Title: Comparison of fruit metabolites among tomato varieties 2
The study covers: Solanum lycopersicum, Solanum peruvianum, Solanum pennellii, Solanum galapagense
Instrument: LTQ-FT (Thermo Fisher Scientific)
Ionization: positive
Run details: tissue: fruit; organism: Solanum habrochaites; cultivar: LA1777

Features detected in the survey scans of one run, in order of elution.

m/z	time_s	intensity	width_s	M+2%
266.233	2341	3.4e4	42	-
999.557	2341	1.4e4	15	-
1035.596	2341	1.1e4	11	-
359.752	2341	1.1e4	18	-
381.031	2341	8.9e3	50	-
810.383	2343	1.4e4	25	-
810.950	2343	8.4e3	44	-
376.023	2345	6.9e3	69	-
1103.708	2347	1.8e4	18	-
359.748	2347	1.4e4	14	-
377.036	2347	1.0e4	14	-
253.086	2349	1.9e4	39	-
311.222	2349	1.7e4	6	-
539.620	2349	1.3e4	26	-
540.621	2349	1.0e4	32	-
835.515	2349	1.0e4	143	-
237.187	2349	6.9e3	30	-
142.098	2351	2.0e4	18	-
835.536	2353	5.4e4	491	-
1253.534	2353	1.0e4	8	-
295.227	2355	3.0e4	8	-
433.259	2355	1.3e4	12	-
380.041	2355	7.4e3	37	-
810.885	2357	1.2e4	14	-
810.867	2357	7.0e3	18	-
540.604	2359	2.0e4	46	-
611.276	2361	5.6e3	16	-
293.211	2363	3.0e4	8	-
309.998	2363	2.0e4	23	-
786.585	2363	1.1e4	6	-
1119.693	2363	1.1e4	35	-
235.179	2365	5.9e4	12	-
759.556	2369	8.5e3	26	-
382.030	2371	1.8e4	53	-
198.185	2373	1.0e4	32	-
236.178	2373	6.3e3	19	-
811.402	2374	1.3e4	45	-
277.216	2376	1.9e4	6	-
346.090	2376	1.8e4	10	-
379.030	2376	5.1e3	14	-
